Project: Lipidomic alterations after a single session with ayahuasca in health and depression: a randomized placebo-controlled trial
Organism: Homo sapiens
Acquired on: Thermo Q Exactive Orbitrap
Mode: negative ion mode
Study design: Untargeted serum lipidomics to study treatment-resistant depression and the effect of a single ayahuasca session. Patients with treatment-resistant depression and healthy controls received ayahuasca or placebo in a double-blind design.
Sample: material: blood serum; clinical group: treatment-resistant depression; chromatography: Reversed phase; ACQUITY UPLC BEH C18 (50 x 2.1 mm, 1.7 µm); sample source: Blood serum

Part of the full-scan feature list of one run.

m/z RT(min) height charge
561.2878 13.05 1.8e5 -
287.9943 13.05 1.8e5 -
391.1530 13.05 1.5e5 -
381.2044 13.05 1.5e5 -
204.9938 13.07 4.1e5 -
173.0041 13.07 3.9e5 -
100.9336 13.07 3.5e5 -
130.9921 13.07 2.7e5 -
144.1110 13.07 2.2e5 -
245.1758 13.07 1.9e5 -
291.1450 13.07 1.6e5 -
395.1476 13.07 1.6e5 -
407.1476 13.07 1.6e5 -
259.0822 13.08 2.9e5 -
317.1242 13.08 2.0e5 -
175.0012 13.08 2.0e5 -
311.1502 13.08 1.9e5 -
385.2231 13.08 1.7e5 -
455.2055 13.08 1.4e5 -
619.3004 13.09 2.2e5 -
182.9499 13.09 2.2e5 -
280.0400 13.09 1.6e5 -
489.2478 13.10 3.4e5 -
321.1111 13.10 2.8e5 -
323.0211 13.10 2.7e5 -
323.2205 13.10 1.7e5 -
287.1138 13.11 3.9e5 -
197.9302 13.11 3.1e5 -
618.2985 13.12 3.7e5 -
125.0431 13.12 3.4e5 -
387.1662 13.12 2.1e5 -
164.9570 13.12 1.6e5 -
327.1450 13.14 2.6e5 -
277.9361 13.14 2.2e5 -
257.0518 13.14 1.9e5 -
256.2001 13.14 1.6e5 -
380.0326 13.15 3.4e5 -
429.2129 13.15 2.4e5 -
229.0716 13.15 2.0e5 -
343.1398 13.15 1.8e5 -
293.0798 13.15 1.5e5 -
365.9560 13.16 3.9e5 -
547.3119 13.16 3.5e5 -
359.9392 13.16 3.4e5 -
338.9370 13.16 3.3e5 -
256.9341 13.16 2.4e5 -
461.2394 13.16 2.4e5 -
357.1555 13.16 2.3e5 -
487.2901 13.16 2.1e5 -
367.2616 13.16 2.1e5 -
199.0528 13.16 1.7e5 -
355.1762 13.16 1.4e5 -
433.2077 13.17 2.7e5 -
561.3268 13.17 1.9e5 -
414.9232 13.18 3.4e5 -
247.1185 13.18 2.1e5 -
332.9203 13.20 4.5e5 -
489.2703 13.20 2.2e5 -
343.2124 13.20 2.2e5 -
197.0820 13.20 2.0e5 -
401.1814 13.20 1.8e5 -
444.9847 13.21 4.7e5 -
250.9171 13.21 2.4e5 -
390.0007 13.22 4.6e5 -
198.9755 13.22 4.0e5 -
602.9740 13.22 3.6e5 -
224.0234 13.22 3.5e5 -
307.9976 13.22 3.2e5 -
187.0612 13.22 3.1e5 -
416.9202 13.22 2.8e5 -
496.9263 13.22 2.6e5 -
225.0379 13.22 2.4e5 -
473.2774 13.22 2.2e5 -
433.2438 13.22 1.9e5 -
420.9403 13.22 1.9e5 -
503.2867 13.22 1.5e5 -
457.2447 13.23 2.5e5 -
443.0456 13.23 2.4e5 -
358.9459 13.23 2.4e5 -
340.9870 13.23 2.3e5 -
264.1606 13.23 2.2e5 -
260.9813 13.23 2.1e5 -
937.8967 13.23 2.1e5 -
207.0661 13.23 2.0e5 -
203.0091 13.24 3.5e5 -
169.0507 13.24 3.4e5 -
522.9680 13.24 3.0e5 -
146.0540 13.24 3.0e5 -
546.0187 13.24 2.8e5 -
479.3226 13.24 2.2e5 -
348.9660 13.24 1.6e5 -
309.0318 13.26 4.3e5 -
709.0203 13.26 3.6e5 -
441.9422 13.26 3.5e5 -
615.3236 13.26 3.4e5 -
225.9945 13.26 3.2e5 -
547.9894 13.26 3.2e5 -
303.0396 13.26 3.0e5 -
364.9786 13.26 3.0e5 -
389.2182 13.26 2.7e5 -
241.0566 13.26 2.6e5 -
523.3306 13.26 2.4e5 -
418.9680 13.26 2.1e5 -
159.1026 13.26 2.0e5 -
174.9923 13.26 1.7e5 -
318.9953 13.27 4.5e5 -
440.9647 13.27 4.1e5 -
242.0281 13.27 3.0e5 -
483.0015 13.27 2.9e5 -
334.9174 13.27 2.9e5 -
449.0976 13.27 2.8e5 -
526.9868 13.27 2.0e5 -
551.0321 13.28 3.4e5 -
255.0876 13.28 2.7e5 -
125.0608 13.28 2.2e5 -
298.2467 13.28 1.9e5 -
385.0019 13.29 3.8e5 -
213.0769 13.29 3.7e5 -
286.0029 13.29 3.0e5 -
319.0339 13.29 2.9e5 -
257.0518 13.29 2.6e5 -
900.5945 13.29 2.4e5 -
543.2836 13.29 1.9e5 -
122.0611 13.29 1.7e5 -
274.9713 13.30 3.2e5 -
194.9886 13.30 2.5e5 -
315.0397 13.30 2.4e5 -
455.0135 13.30 2.2e5 -
373.0103 13.31 4.5e5 -
287.0446 13.31 4.4e5 -
208.9348 13.31 4.4e5 -
452.2944 13.31 4.1e5 -
613.0021 13.31 3.0e5 -
401.9995 13.31 2.7e5 -
376.9539 13.31 2.7e5 -
117.0557 13.31 2.5e5 -
199.0611 13.31 2.5e5 -
373.2230 13.31 2.2e5 -
396.9306 13.31 2.2e5 -
418.9132 13.31 1.7e5 -
254.9611 13.33 4.5e5 -
342.9489 13.33 4.2e5 -
258.9842 13.33 3.8e5 -
492.9608 13.33 3.4e5 -
276.9428 13.33 2.2e5 -
357.1555 13.33 1.7e5 -
389.0764 13.34 2.7e5 -
255.9487 13.34 2.1e5 -
301.0022 13.34 1.9e5 -
203.0927 13.34 1.7e5 -
485.3079 13.34 1.7e5 -
516.9346 13.35 3.2e5 -
250.9815 13.35 2.9e5 -
183.0330 13.35 2.8e5 -
127.9965 13.35 1.7e5 -
541.9730 13.36 4.4e5 -
519.0309 13.36 4.4e5 -
129.9757 13.36 4.0e5 -
209.0043 13.36 3.6e5 -
510.9181 13.36 3.6e5 -
424.9521 13.36 3.6e5 -
205.9619 13.36 3.2e5 -
434.9808 13.36 2.9e5 -
560.9883 13.36 2.6e5 -
623.9759 13.36 2.5e5 -
433.0191 13.36 2.3e5 -
260.9461 13.36 1.8e5 -
270.9749 13.37 2.6e5 -
141.0615 13.37 2.4e5 -
500.9388 13.37 1.9e5 -
434.9478 13.39 3.8e5 -
188.9718 13.39 3.2e5 -
688.9882 13.39 3.2e5 -
351.0161 13.39 3.2e5 -
590.9391 13.39 3.0e5 -
279.9179 13.39 3.0e5 -
402.9979 13.39 2.8e5 -
592.9200 13.39 2.4e5 -
412.9502 13.39 2.2e5 -
371.1710 13.39 2.0e5 -
539.3448 13.40 4.6e5 -
785.0072 13.40 2.9e5 -
346.0007 13.40 2.8e5 -
820.9609 13.40 2.8e5 -
301.2020 13.40 1.5e5 -
336.9665 13.41 4.0e5 -
832.9127 13.41 3.9e5 -
462.9688 13.41 3.3e5 -
516.9512 13.41 2.7e5 -
617.9582 13.41 2.7e5 -
285.9939 13.41 2.6e5 -
535.9556 13.41 2.6e5 -
692.9975 13.41 2.5e5 -
412.8964 13.41 2.2e5 -
173.9574 13.41 2.0e5 -
525.0186 13.42 2.8e5 -
380.0047 13.42 2.5e5 -
336.9516 13.42 2.0e5 -
576.9480 13.42 1.9e5 -
732.9472 13.44 4.2e5 -
754.9370 13.44 4.1e5 -
830.9206 13.44 3.6e5 -
508.9370 13.44 3.5e5 -
502.9886 13.44 3.2e5 -
361.9895 13.44 3.2e5 -
750.9097 13.44 3.1e5 -
189.9795 13.44 3.1e5 -
256.9459 13.44 3.0e5 -
529.0378 13.44 2.5e5 -
459.2594 13.44 2.5e5 -
188.0103 13.44 2.3e5 -
764.9748 13.44 2.1e5 -
412.9373 13.44 1.8e5 -
174.9923 13.45 4.5e5 -
498.9658 13.45 4.5e5 -
748.9202 13.45 4.3e5 -
580.9696 13.45 4.0e5 -
814.9439 13.45 3.8e5 1
416.9737 13.45 3.3e5 -
157.0355 13.45 2.8e5 -
912.9240 13.45 2.0e5 -
366.0335 13.46 4.4e5 -
554.9715 13.46 3.7e5 -
425.0400 13.46 3.7e5 -
189.0073 13.46 3.5e5 -
763.0127 13.46 3.2e5 -
367.0290 13.46 2.5e5 -
346.9961 13.46 2.3e5 -
868.6068 13.46 2.2e5 -
352.9179 13.46 2.0e5 -
543.2828 13.46 2.0e5 -
657.9576 13.46 1.7e5 -
363.0075 13.47 4.1e5 -
738.9595 13.47 3.6e5 -
610.9949 13.47 3.5e5 -
583.0296 13.47 2.5e5 -
658.9535 13.47 2.5e5 -
116.9286 13.47 2.0e5 -
776.6151 13.48 4.6e5 -
618.9773 13.48 4.2e5 -
542.9912 13.48 3.5e5 -
451.2104 13.48 3.3e5 -
276.9312 13.48 2.6e5 -
450.1981 13.48 2.1e5 -
403.1974 13.48 1.9e5 -
220.0105 13.48 1.8e5 -
700.9797 13.48 1.8e5 -
150.0018 13.48 1.8e5 -
361.1871 13.48 1.7e5 -
385.1866 13.48 1.7e5 -
122.0328 13.48 1.4e5 -
661.5470 13.48 1.3e5 -
536.2719 13.50 3.9e5 -
409.1633 13.50 3.4e5 -
234.9756 13.50 3.4e5 -
365.1369 13.50 2.9e5 -
423.1794 13.50 2.7e5 -
375.2388 13.50 2.4e5 -
670.5742 13.50 2.3e5 -
509.2520 13.50 2.2e5 -
139.0070 13.50 2.1e5 -
197.9630 13.50 2.0e5 -
525.2469 13.50 1.9e5 -
185.0277 13.50 1.8e5 -
213.0156 13.50 1.4e5 -
188.0052 13.50 1.2e5 -
219.9989 13.51 4.6e5 -
376.9870 13.51 4.5e5 -
345.0344 13.51 3.2e5 -
401.2178 13.51 2.7e5 -
636.9751 13.51 2.6e5 -
630.9585 13.51 2.4e5 -
113.0608 13.51 2.0e5 -
566.2816 13.51 1.6e5 -
196.9941 13.51 1.4e5 -
451.0431 13.51 1.4e5 -
221.9994 13.52 4.3e5 -
779.9932 13.52 2.7e5 -
382.9820 13.52 1.9e5 -
127.9964 13.52 1.5e5 -
203.9826 13.53 4.4e5 -
362.0154 13.53 3.0e5 -
494.2239 13.53 3.0e5 -
687.5717 13.53 2.6e5 -
301.0021 13.53 2.4e5 -
459.2600 13.53 2.3e5 -
421.0507 13.53 2.2e5 -
313.1294 13.53 2.0e5 -
496.2401 13.53 2.0e5 -
777.6137 13.53 1.9e5 -
275.1502 13.53 1.7e5 -
236.9714 13.53 1.7e5 -
340.2031 13.53 1.6e5 -
392.1562 13.53 1.6e5 -
333.1915 13.53 1.5e5 -
347.1709 13.53 1.4e5 -
344.0385 13.54 3.6e5 -
206.9804 13.54 2.5e5 -
359.2076 13.54 2.1e5 -
419.2653 13.54 2.0e5 -
241.1444 13.54 1.9e5 -
315.1810 13.54 1.6e5 -
343.1759 13.54 1.5e5 -
401.1811 13.54 1.4e5 -
467.2872 13.54 1.4e5 -
403.2701 13.54 1.3e5 -
467.2052 13.56 2.1e5 -
403.2334 13.56 2.0e5 -
461.2391 13.56 1.9e5 -
173.0453 13.56 1.6e5 -
415.1971 13.56 1.4e5 -
375.2022 13.57 2.4e5 -
145.0869 13.57 1.8e5 -
153.0920 13.57 1.3e5 -
333.1554 13.58 2.7e5 -
433.2076 13.58 2.3e5 -
503.2863 13.58 1.9e5 -
457.2445 13.58 1.6e5 -
305.1603 13.58 1.3e5 -
502.9886 13.58 1.2e5 -
529.3011 13.58 1.1e5 -
217.0858 13.59 4.3e5 -
264.9460 13.59 3.8e5 -
204.9933 13.59 2.8e5 -
389.0762 13.59 2.4e5 -
157.0505 13.59 1.9e5 -
257.0517 13.59 1.5e5 -
855.9800 13.61 2.1e5 -
391.1974 13.61 2.1e5 -
468.3073 13.61 2.0e5 -
211.0977 13.61 1.3e5 -
543.2828 13.61 1.1e5 -
229.1441 13.61 1.1e5 -
473.2754 13.62 3.0e5 -
531.3171 13.62 2.9e5 -
489.2701 13.62 2.9e5 -
125.8997 13.62 2.5e5 -
445.2438 13.62 2.4e5 -
475.2550 13.62 2.4e5 -
433.2440 13.62 2.3e5 -
389.2181 13.62 2.3e5 -
517.3011 13.62 2.0e5 -
473.2390 13.62 2.0e5 -
389.1815 13.62 1.8e5 -
457.2803 13.62 1.8e5 -
477.2699 13.62 1.8e5 -
327.1446 13.62 1.7e5 -
429.2489 13.62 1.5e5 -
216.9828 13.62 1.5e5 -
487.2910 13.62 1.4e5 -
387.1660 13.62 1.4e5 -
289.1291 13.62 1.3e5 -
533.3329 13.62 1.3e5 -
343.1395 13.62 1.2e5 -
522.2553 13.62 1.1e5 -
172.1059 13.63 1.8e5 -
447.2236 13.63 1.8e5 -
122.0328 13.63 1.6e5 -
168.9992 13.63 1.5e5 -
159.9754 13.63 1.0e5 -
101.0244 13.63 9.1e4 -
216.9696 13.64 1.7e5 -
215.0100 13.65 3.3e5 -
606.9850 13.65 1.7e5 -
700.9802 13.65 1.4e5 -
136.8629 13.67 3.3e5 -
142.0120 13.67 1.5e5 -
224.0230 13.67 1.4e5 -
785.0067 13.67 1.2e5 -
183.0665 13.67 8.4e4 -
202.9968 13.68 3.0e5 -
245.9968 13.68 1.1e5 -
417.2494 13.68 9.3e4 -
216.9188 13.69 4.2e5 -
100.9336 13.69 1.1e5 -
241.0385 13.69 8.7e4 -
141.0112 13.70 4.0e5 -
285.9939 13.70 7.8e4 -
125.9001 13.72 2.7e5 -
130.0590 13.72 7.2e4 -
247.0136 13.73 2.6e5 -
171.0274 13.73 1.9e5 -
449.0980 13.73 1.1e5 -
174.0018 13.74 2.9e5 -
204.9934 13.74 1.1e5 -
282.9480 13.75 1.5e5 -
598.9261 13.75 1.2e5 -
167.0712 13.75 8.9e4 -
231.0361 13.75 7.0e4 -
358.9343 13.76 4.1e5 -
352.9174 13.76 3.1e5 -
117.0193 13.76 3.0e5 -
178.9631 13.76 3.0e5 -
434.9197 13.76 2.3e5 -
516.9226 13.76 1.7e5 -
214.9878 13.76 7.6e4 -
200.9450 13.78 4.3e5 -
178.9506 13.78 1.7e5 -
229.1079 13.78 1.3e5 -
440.9372 13.78 1.1e5 -
